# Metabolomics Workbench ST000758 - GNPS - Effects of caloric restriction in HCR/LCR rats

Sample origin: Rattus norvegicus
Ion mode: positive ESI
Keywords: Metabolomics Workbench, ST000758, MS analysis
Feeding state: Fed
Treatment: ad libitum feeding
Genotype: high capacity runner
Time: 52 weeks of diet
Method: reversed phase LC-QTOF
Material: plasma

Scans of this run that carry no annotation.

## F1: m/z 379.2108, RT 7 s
DOMINANT [above 50% of base peak]: 214.953
MAJOR [20-50%]: 256.964
MINOR [5-20%]: 98.977 149.022 154.930 172.946 196.942 232.963 258.946 258.962 274.972 275.003 276.953
TRACE [below 5%]: 71.088 101.059 112.924 214.991 257.000 276.974 318.954 318.983 319.002 335.008 337.015

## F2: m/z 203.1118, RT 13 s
DOMINANT [above 50% of base peak]: 82.994 101.003
MAJOR [20-50%]: 143.047 161.056
MINOR [5-20%]: 119.012 143.011 161.020 161.088
TRACE [below 5%]: 101.944 102.002 102.950 110.997 125.018 151.064 155.075 161.960 162.061 168.097 173.097 186.106

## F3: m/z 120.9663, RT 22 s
DOMINANT [above 50% of base peak]: 61.042 120.968
MAJOR [20-50%]: 61.067 79.990
MINOR [5-20%]: 61.081
TRACE [below 5%]: 53.003 79.079

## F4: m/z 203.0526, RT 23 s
DOMINANT [above 50% of base peak]: 120.967
MAJOR [20-50%]: 203.051
TRACE [below 5%]: 104.992

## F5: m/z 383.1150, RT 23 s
DOMINANT [above 50% of base peak]: 136.940 218.943 300.946
MAJOR [20-50%]: 202.969 284.972
MINOR [5-20%]: 120.966

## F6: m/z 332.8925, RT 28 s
DOMINANT [above 50% of base peak]: 136.940 234.918
MINOR [5-20%]: 251.109 332.894
TRACE [below 5%]: 168.947 188.929 271.109 297.188

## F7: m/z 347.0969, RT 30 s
DOMINANT [above 50% of base peak]: 120.967 287.077
MAJOR [20-50%]: 347.098
TRACE [below 5%]: 293.192 311.201 329.211

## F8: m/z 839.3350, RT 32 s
DOMINANT [above 50% of base peak]: 425.135 453.165
MINOR [5-20%]: 839.335

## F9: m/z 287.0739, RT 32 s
DOMINANT [above 50% of base peak]: 106.967 135.091 179.146 204.978 227.158 270.280
MAJOR [20-50%]: 78.961 112.893 128.954 191.181 227.120 240.089 242.965 270.135 270.234
MINOR [5-20%]: 110.069 111.063 117.072 184.175 208.131

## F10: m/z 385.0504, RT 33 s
DOMINANT [above 50% of base peak]: 385.054
MAJOR [20-50%]: 303.053 325.029
MINOR [5-20%]: 119.053 136.940 303.093 303.132 367.229
TRACE [below 5%]: 82.049 83.053 120.965 136.949 138.937 158.942 287.104 325.167

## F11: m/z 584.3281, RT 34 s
DOMINANT [above 50% of base peak]: 566.321 584.330
MAJOR [20-50%]: 184.073
MINOR [5-20%]: 548.312
TRACE [below 5%]: 104.108 170.092 415.216

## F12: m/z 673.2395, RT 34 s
DOMINANT [above 50% of base peak]: 453.167
MAJOR [20-50%]: 425.137 455.166
MINOR [5-20%]: 259.204 416.211 425.156 427.139 437.187 447.111 453.207 613.136 613.166
TRACE [below 5%]: 455.134 455.189 673.232

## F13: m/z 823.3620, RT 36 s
DOMINANT [above 50% of base peak]: 437.191
MAJOR [20-50%]: 409.160 823.361
MINOR [5-20%]: 453.166

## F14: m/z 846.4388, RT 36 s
DOMINANT [above 50% of base peak]: 415.209
MAJOR [20-50%]: 432.235
MINOR [5-20%]: 119.086 281.138 846.435
TRACE [below 5%]: 135.081 295.116 397.199

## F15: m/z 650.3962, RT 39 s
DOMINANT [above 50% of base peak]: 415.212 650.400
MAJOR [20-50%]: 219.175 432.237 454.174
MINOR [5-20%]: 119.084 135.084 236.161 281.140 437.196 438.185
TRACE [below 5%]: 235.151 235.180 236.133 236.198 241.113 437.182 574.301

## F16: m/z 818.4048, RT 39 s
DOMINANT [above 50% of base peak]: 415.210
MAJOR [20-50%]: 387.184 432.238
MINOR [5-20%]: 119.086 281.135 404.208 818.413
TRACE [below 5%]: 135.080

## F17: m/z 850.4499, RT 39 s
DOMINANT [above 50% of base peak]: 416.214 417.215 418.216 434.241 850.445
MAJOR [20-50%]: 415.211 419.219 432.240 433.237 435.245
MINOR [5-20%]: 119.086 120.090 283.143 436.245 436.266 437.192 438.198 453.167
TRACE [below 5%]: 121.095 135.079 136.089 282.140 284.147 399.222 415.234 415.924 433.272 435.292 788.336

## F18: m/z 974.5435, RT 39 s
DOMINANT [above 50% of base peak]: 542.322 560.332
MINOR [5-20%]: 974.548
TRACE [below 5%]: 184.074

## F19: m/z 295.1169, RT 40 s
DOMINANT [above 50% of base peak]: 277.215
MAJOR [20-50%]: 179.143
MINOR [5-20%]: 133.065 135.116 151.110 259.206 295.119
TRACE [below 5%]: 67.057 69.071 71.088 79.055 81.037 81.071 93.070 95.050 95.089 105.070 107.085 119.086 121.102 133.103 147.114 149.133 161.131 163.111 171.119 189.128 207.133 231.208 235.172 249.222 277.103

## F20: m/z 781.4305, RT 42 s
DOMINANT [above 50% of base peak]: 437.189
MINOR [5-20%]: 367.220 453.160
TRACE [below 5%]: 455.168

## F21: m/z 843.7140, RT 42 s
DOMINANT [above 50% of base peak]: 453.165
MAJOR [20-50%]: 456.166
MINOR [5-20%]: 415.208 416.226 428.309 429.197 429.260 437.190 453.196 454.182 455.167 457.176
TRACE [below 5%]: 412.237 428.136 429.146 429.218 429.235 429.303 429.317 429.326 432.262 454.171 783.319 825.490

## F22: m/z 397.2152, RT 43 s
DOMINANT [above 50% of base peak]: 119.086
MINOR [5-20%]: 133.065
TRACE [below 5%]: 91.056 117.070 135.078 149.020 199.111 263.132 319.188

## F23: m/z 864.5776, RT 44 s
DOMINANT [above 50% of base peak]: 415.210
MAJOR [20-50%]: 416.213 417.212 432.229 453.163
MINOR [5-20%]: 119.088 281.140 298.138 433.199 433.231 448.240 449.192 450.197 450.222 450.251 847.528 864.586
TRACE [below 5%]: 133.066 134.069 135.074 297.130 299.168 434.242 437.185 449.232 450.332 455.156 774.376

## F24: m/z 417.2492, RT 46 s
DOMINANT [above 50% of base peak]: 119.086 120.089
MINOR [5-20%]: 121.093 135.081 136.084
TRACE [below 5%]: 91.055 107.087 117.070 133.065 134.068 137.085 282.138 283.144 297.125 357.180 399.201

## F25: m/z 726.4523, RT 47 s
DOMINANT [above 50% of base peak]: 415.210
MAJOR [20-50%]: 432.236
MINOR [5-20%]: 119.086 281.136 295.227 726.444
TRACE [below 5%]: 135.080 277.214 437.191

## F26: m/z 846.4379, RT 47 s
DOMINANT [above 50% of base peak]: 415.210
MAJOR [20-50%]: 432.236
MINOR [5-20%]: 119.086 281.138 846.438
TRACE [below 5%]: 135.080

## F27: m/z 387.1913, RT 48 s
DOMINANT [above 50% of base peak]: 314.122 331.129 370.185 387.193
MAJOR [20-50%]: 175.015
MINOR [5-20%]: 83.051 231.079 258.063 275.066 313.118
TRACE [below 5%]: 84.055 227.048 257.054

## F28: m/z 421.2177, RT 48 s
DOMINANT [above 50% of base peak]: 421.221
MAJOR [20-50%]: 287.145
MINOR [5-20%]: 153.073 343.192 361.200
TRACE [below 5%]: 105.073 109.052 119.084 137.074 157.106 259.010 275.005 341.190 342.190 344.181 361.181 379.219

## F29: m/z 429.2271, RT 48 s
DOMINANT [above 50% of base peak]: 119.085 429.226
MAJOR [20-50%]: 133.101 313.122 369.177
MINOR [5-20%]: 135.082 149.094 257.071 369.194
TRACE [below 5%]: 59.064 69.041 83.048 91.057 98.985 105.075 107.081 111.044 118.080 133.063 133.068 175.015 175.148 193.089 257.054 334.227 351.222

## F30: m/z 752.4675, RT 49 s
DOMINANT [above 50% of base peak]: 415.211
MAJOR [20-50%]: 432.238
MINOR [5-20%]: 119.086 281.138
TRACE [below 5%]: 135.081 303.232 752.468

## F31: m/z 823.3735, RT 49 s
DOMINANT [above 50% of base peak]: 437.191
MAJOR [20-50%]: 409.172 455.167 823.371
MINOR [5-20%]: 453.164 454.167

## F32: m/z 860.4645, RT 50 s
DOMINANT [above 50% of base peak]: 429.226 446.252
MINOR [5-20%]: 119.084 415.209 432.237
TRACE [below 5%]: 133.101 281.139 295.154 411.220

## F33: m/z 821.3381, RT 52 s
DOMINANT [above 50% of base peak]: 453.166
MAJOR [20-50%]: 407.182 437.192
MINOR [5-20%]: 407.137

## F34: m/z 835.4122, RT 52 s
DOMINANT [above 50% of base peak]: 421.218 835.413
MAJOR [20-50%]: 437.192
TRACE [below 5%]: 287.144 420.213 439.227 453.166 775.398

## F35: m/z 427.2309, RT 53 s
DOMINANT [above 50% of base peak]: 427.236
MAJOR [20-50%]: 59.063
MINOR [5-20%]: 119.085 284.171 410.312
TRACE [below 5%]: 89.062 133.088 134.088 159.076 276.121 283.177 349.198 365.214 409.338

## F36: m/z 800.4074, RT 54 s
DOMINANT [above 50% of base peak]: 415.208
MAJOR [20-50%]: 369.182 386.210 432.236
MINOR [5-20%]: 119.085 281.138 313.120 453.165 454.166 800.418
TRACE [below 5%]: 135.082 295.119 399.193 414.224 416.231

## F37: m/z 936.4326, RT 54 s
DOMINANT [above 50% of base peak]: 415.210 449.146
MAJOR [20-50%]: 432.237 522.239 936.440
MINOR [5-20%]: 119.086 281.137 393.085 505.211

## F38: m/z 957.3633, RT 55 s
DOMINANT [above 50% of base peak]: 453.167
MAJOR [20-50%]: 957.370
MINOR [5-20%]: 543.165
TRACE [below 5%]: 487.103 543.326

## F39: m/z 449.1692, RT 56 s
DOMINANT [above 50% of base peak]: 337.023 393.085
MINOR [5-20%]: 260.992
TRACE [below 5%]: 83.050 147.116 163.015

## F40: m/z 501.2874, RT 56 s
DOMINANT [above 50% of base peak]: 501.293
MAJOR [20-50%]: 441.114
MINOR [5-20%]: 59.064 102.129 119.085 423.177 441.162 441.187 483.178 484.202 484.347
TRACE [below 5%]: 103.131 104.106 160.993 256.969 281.138 301.112 381.175 415.201 415.216 419.193 441.198 484.229
